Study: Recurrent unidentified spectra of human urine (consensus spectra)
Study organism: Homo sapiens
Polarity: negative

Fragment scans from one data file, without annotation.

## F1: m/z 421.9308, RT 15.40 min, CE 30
> 59.012, 3
> 71.012, 2
> 75.007, 3
> 85.028, 6
> 96.959, 8
> 99.007, 2
> 113.023, 13
> 124.954, 9
> 175.023, 2
> 181.019, 2
> 196.043, 100
> 197.046, 7
> 236.954, 5
> 245.081, 3
> 247.096, 2
> 251.978, 2
> 253.993, 4
> 276.000, 56
> 277.003, 5
> 297.984, 6
> 341.933, 3
> 347.186, 2

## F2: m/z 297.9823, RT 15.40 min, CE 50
> 79.956, 2
> 114.055, 2
> 126.880, 2
> 146.060, 1
> 163.009, 1
> 164.988, 19
> 177.018, 2
> 180.012, 100
> 181.014, 5
> 195.035, 6
> 219.066, 1
> 235.963, 2
> 236.955, 1

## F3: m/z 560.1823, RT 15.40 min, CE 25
> 113.024, 1
> 384.149, 100
> 560.181, 8

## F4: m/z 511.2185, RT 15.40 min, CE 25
> 113.023, 3
> 175.023, 1
> 193.034, 5
> 196.042, 2
> 219.063, 1
> 269.150, 1
> 276.000, 14
> 432.079, 17
> 511.218, 100

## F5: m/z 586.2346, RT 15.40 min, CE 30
> 96.960, 100
> 113.024, 3
> 365.143, 6
> 367.158, 1
> 586.233, 21

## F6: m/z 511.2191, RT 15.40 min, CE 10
> 276.000, 1
> 432.079, 2
> 511.218, 100

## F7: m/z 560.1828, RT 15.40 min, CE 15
> 384.149, 58
> 560.181, 100

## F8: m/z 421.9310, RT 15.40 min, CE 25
> 59.012, 1
> 75.007, 1
> 85.028, 3
> 96.959, 7
> 113.023, 14
> 124.954, 10
> 175.023, 3
> 193.034, 2
> 196.043, 54
> 197.046, 4
> 236.954, 2
> 245.081, 2
> 245.138, 2
> 247.060, 3
> 253.993, 3
> 276.000, 100
> 277.003, 9
> 297.983, 10
> 341.933, 3
> 341.973, 1
> 347.186, 2
> 349.856, 2

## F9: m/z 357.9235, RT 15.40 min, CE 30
> 59.013, 3
> 71.013, 2
> 75.008, 2
> 76.022, 3
> 85.029, 8
> 95.013, 2
> 113.024, 12
> 116.928, 3
> 125.872, 15
> 152.896, 3
> 160.841, 100
> 183.102, 10
> 196.886, 29
> 205.935, 5
> 241.980, 2
> 248.917, 5
> 249.925, 77
> 250.928, 6
> 285.970, 2
> 286.978, 9
> 321.947, 82
> 322.949, 10

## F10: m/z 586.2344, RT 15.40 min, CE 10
> 586.233, 100

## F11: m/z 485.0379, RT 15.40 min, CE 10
> 113.023, 1
> 276.000, 1
> 348.989, 1
> 485.037, 100

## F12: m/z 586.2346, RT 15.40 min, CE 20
> 96.960, 19
> 113.024, 5
> 175.025, 2
> 301.056, 1
> 304.914, 5
> 313.856, 1
> 586.233, 100

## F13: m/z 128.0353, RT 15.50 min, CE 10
> 84.045, 1
> 128.035, 100

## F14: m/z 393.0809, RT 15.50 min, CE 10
> 113.024, 6
> 175.024, 6
> 325.093, 100
> 326.096, 9
> 393.080, 88

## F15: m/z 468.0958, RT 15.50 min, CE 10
> 400.154, 1
> 468.095, 100

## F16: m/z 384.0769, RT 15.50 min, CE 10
> 113.024, 1
> 175.025, 1
> 193.035, 1
> 304.119, 1
> 384.076, 100

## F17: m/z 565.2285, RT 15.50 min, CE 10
> 193.035, 1
> 389.195, 1
> 497.239, 6
> 519.046, 1
> 565.227, 100

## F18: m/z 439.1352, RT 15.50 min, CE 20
> 113.023, 8
> 153.091, 3
> 175.024, 3
> 193.034, 1
> 197.081, 43
> 198.085, 3
> 219.063, 100
> 220.066, 9
> 263.090, 2
> 263.128, 2
> 419.129, 4

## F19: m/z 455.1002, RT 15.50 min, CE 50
> 59.013, 2
> 71.013, 3
> 72.992, 1
> 85.028, 4
> 113.023, 3
> 147.042, 16
> 165.052, 92
> 166.056, 4
> 174.992, 2
> 193.084, 1
> 201.052, 2
> 219.063, 100
> 220.066, 8
> 241.039, 2
> 251.023, 2
> 253.039, 16
> 254.042, 2
> 307.049, 2
> 319.086, 1
> 359.081, 3
> 381.062, 2
> 455.100, 2

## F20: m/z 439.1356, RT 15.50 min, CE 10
> 113.023, 1
> 175.024, 1
> 197.081, 16
> 198.085, 1
> 219.063, 22
> 220.067, 2
> 419.129, 4
> 420.133, 1
> 439.134, 100

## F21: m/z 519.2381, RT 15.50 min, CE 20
> 85.029, 2
> 95.013, 3
> 102.956, 2
> 113.024, 23
> 174.956, 2
> 175.025, 12
> 193.035, 4
> 197.022, 12
> 258.978, 1
> 304.914, 2
> 321.207, 100
> 322.211, 2
> 325.093, 3
> 343.121, 2
> 344.116, 3
> 383.051, 6
> 383.171, 1
> 451.055, 4
> 451.162, 2
> 473.076, 2
> 483.126, 3
> 519.237, 53

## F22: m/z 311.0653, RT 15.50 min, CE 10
> 100.004, 4
> 142.012, 1
> 174.956, 8
> 180.899, 1
> 242.943, 6
> 243.077, 79
> 244.081, 6
> 265.059, 100
> 266.063, 8
> 311.065, 41

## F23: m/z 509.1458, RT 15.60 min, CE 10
> 174.956, 2
> 175.025, 1
> 243.078, 8
> 265.060, 18
> 304.914, 2
> 340.092, 5
> 372.902, 2
> 373.035, 1
> 395.018, 4
> 440.889, 1
> 441.023, 3
> 463.005, 5
> 509.144, 100

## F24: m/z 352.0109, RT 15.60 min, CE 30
> 79.956, 6
> 102.946, 6
> 113.024, 5
> 144.957, 5
> 177.055, 7
> 204.066, 13
> 224.983, 6
> 229.017, 5
> 232.059, 5
> 235.976, 6
> 250.999, 7
> 257.030, 41
> 258.034, 4
> 259.028, 3
> 265.015, 4
> 272.054, 100
> 273.057, 12
> 278.010, 8
> 281.010, 12
> 292.997, 5
> 308.021, 9
> 352.011, 20

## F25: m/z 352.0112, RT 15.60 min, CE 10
> 190.928, 1
> 262.858, 1
> 282.989, 1
> 352.011, 100

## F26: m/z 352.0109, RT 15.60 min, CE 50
> 79.956, 48
> 102.946, 19
> 119.049, 7
> 144.957, 8
> 147.044, 29
> 148.053, 9
> 149.060, 8
> 162.031, 16
> 162.068, 61
> 170.034, 12
> 175.039, 8
> 176.071, 10
> 177.055, 33
> 189.042, 33
> 190.050, 100
> 191.054, 9
> 204.066, 37
> 205.074, 8
> 212.032, 22
> 213.040, 20
> 235.975, 16
> 257.030, 57

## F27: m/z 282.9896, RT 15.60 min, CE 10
> 238.999, 3
> 257.010, 1
> 282.989, 100

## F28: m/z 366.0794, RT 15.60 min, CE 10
> 113.024, 1
> 174.956, 1
> 334.130, 7
> 366.079, 100

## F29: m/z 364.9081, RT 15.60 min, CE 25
> 59.013, 2
> 75.008, 1
> 85.029, 3
> 95.013, 1
> 113.024, 10
> 114.027, 3
> 123.877, 2
> 125.872, 76
> 126.873, 1
> 160.841, 100
> 161.842, 1
> 167.870, 5
> 175.024, 2
> 187.097, 5
> 188.100, 6
> 211.076, 2
> 229.087, 4
> 284.941, 9
> 286.145, 1
> 320.036, 1
> 328.931, 3
> 364.907, 1

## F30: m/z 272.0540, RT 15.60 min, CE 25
> 59.013, 2
> 117.070, 8
> 130.066, 17
> 132.081, 5
> 145.061, 1
> 149.060, 3
> 160.076, 100
> 161.079, 9
> 177.042, 1
> 190.051, 2
> 192.066, 10
> 193.050, 14
> 199.042, 2
> 204.066, 90
> 205.070, 10
> 211.145, 2
> 239.165, 2
> 244.046, 2
> 253.144, 1
> 255.135, 3
> 257.030, 7
> 272.054, 2

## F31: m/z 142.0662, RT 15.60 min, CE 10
> 142.066, 100

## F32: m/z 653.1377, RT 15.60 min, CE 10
> 477.104, 52
> 502.680, 1
> 653.136, 100

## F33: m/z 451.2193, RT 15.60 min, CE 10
> 175.024, 1
> 304.914, 1
> 451.218, 100

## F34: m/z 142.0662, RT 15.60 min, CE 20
> 142.066, 100

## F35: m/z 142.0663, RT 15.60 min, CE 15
> 142.066, 100

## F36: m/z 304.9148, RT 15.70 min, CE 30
> 118.966, 2
> 146.961, 98
> 174.956, 100
> 220.930, 1
> 248.924, 3

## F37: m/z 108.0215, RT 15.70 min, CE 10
> 80.027, 1
> 108.021, 100

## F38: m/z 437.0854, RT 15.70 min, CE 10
> 437.085, 100

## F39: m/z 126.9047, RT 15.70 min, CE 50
> 126.905, 100

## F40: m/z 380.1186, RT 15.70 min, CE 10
> 312.857, 1
> 333.976, 1
> 334.050, 3
> 334.971, 1
> 380.118, 100

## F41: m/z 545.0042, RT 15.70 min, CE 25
> 113.023, 1
> 181.050, 2
> 203.001, 1
> 261.007, 100
> 262.010, 7
> 282.989, 3

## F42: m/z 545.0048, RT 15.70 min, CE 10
> 203.001, 2
> 261.007, 43
> 262.010, 2
> 282.989, 1
> 545.004, 100

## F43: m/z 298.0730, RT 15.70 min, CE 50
> 58.995, 14
> 59.013, 5
> 72.972, 9
> 79.957, 22
> 80.964, 9
> 84.045, 14
> 87.027, 10
> 96.959, 9
> 102.985, 49
> 107.049, 7
> 109.065, 5
> 114.055, 8
> 119.050, 9
> 134.036, 5
> 135.044, 15
> 141.994, 6
> 169.030, 100
> 180.012, 11
> 184.004, 10
> 190.980, 7
> 191.002, 14
> 219.006, 14

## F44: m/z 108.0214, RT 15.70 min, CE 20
> 80.026, 3
> 108.021, 100

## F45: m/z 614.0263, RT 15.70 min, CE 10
> 203.001, 4
> 261.007, 5
> 282.989, 5
> 330.029, 41
> 331.032, 3
> 614.025, 100

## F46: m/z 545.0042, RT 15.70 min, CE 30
> 113.023, 2
> 181.050, 7
> 203.001, 1
> 261.007, 100
> 262.010, 7
> 282.988, 3

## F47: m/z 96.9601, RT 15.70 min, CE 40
> 78.959, 33
> 79.957, 100
> 94.993, 1
> 96.960, 85

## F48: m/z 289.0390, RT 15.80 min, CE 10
> 209.082, 1
> 289.039, 100

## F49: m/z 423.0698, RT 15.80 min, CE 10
> 423.069, 100

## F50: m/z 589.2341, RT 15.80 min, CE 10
> 589.233, 100

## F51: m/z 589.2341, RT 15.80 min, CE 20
> 113.024, 1
> 175.025, 1
> 248.961, 1
> 304.914, 3
> 589.233, 100

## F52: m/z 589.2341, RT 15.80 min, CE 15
> 304.914, 1
> 589.233, 100

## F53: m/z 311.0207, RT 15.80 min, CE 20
> 174.955, 9
> 230.934, 1
> 267.031, 2
> 267.159, 1
> 271.028, 8
> 274.999, 1
> 293.010, 100
> 294.013, 10
> 311.021, 17

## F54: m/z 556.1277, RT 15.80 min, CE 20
> 87.008, 4
> 96.021, 5
> 113.024, 19
> 114.032, 4
> 139.001, 3
> 154.996, 5
> 158.037, 42
> 164.009, 10
> 175.025, 11
> 176.033, 5
> 182.019, 4
> 198.014, 5
> 226.025, 4
> 284.932, 2
> 334.070, 100
> 356.051, 3
> 381.029, 7
> 402.057, 51
> 477.104, 3
> 488.139, 38
> 510.121, 7
> 556.126, 2

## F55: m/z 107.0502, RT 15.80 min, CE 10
> 106.911, 1
> 106.926, 1
> 106.943, 1
> 107.023, 1
> 107.050, 100

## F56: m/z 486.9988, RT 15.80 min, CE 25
> 85.028, 1
> 113.023, 4
> 175.024, 1
> 181.050, 3
> 193.035, 1
> 203.001, 19
> 204.004, 1
> 261.007, 100
> 262.010, 7
> 282.989, 5
> 352.010, 1
> 419.133, 1
> 441.144, 2

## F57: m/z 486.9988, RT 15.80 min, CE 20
> 113.023, 3
> 175.024, 2
> 193.034, 1
> 203.001, 20
> 204.004, 1
> 261.007, 100
> 262.010, 8
> 282.989, 6
> 352.010, 1
> 419.133, 1
> 441.143, 1
> 486.998, 5

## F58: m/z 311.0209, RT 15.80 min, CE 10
> 174.956, 5
> 180.899, 1
> 230.934, 1
> 242.943, 4
> 293.010, 40
> 294.013, 3
> 311.021, 100

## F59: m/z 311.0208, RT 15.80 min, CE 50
> 79.957, 15
> 80.964, 3
> 106.042, 5
> 107.049, 13
> 118.965, 4
> 121.029, 14
> 145.065, 11
> 146.960, 10
> 147.081, 10
> 161.060, 4
> 163.037, 6
> 171.044, 4
> 173.060, 3
> 185.058, 3
> 185.999, 20
> 187.007, 5
> 191.071, 100
> 192.074, 8
> 213.053, 32
> 225.022, 7
> 226.999, 5
> 271.028, 14

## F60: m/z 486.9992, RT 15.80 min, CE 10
> 113.024, 1
> 175.024, 1
> 191.019, 1
> 193.035, 1
> 203.001, 10
> 204.005, 1
> 260.961, 1
> 261.007, 36
> 262.011, 2
> 282.989, 3
> 352.011, 1
> 362.946, 1
> 419.998, 1
> 486.999, 100
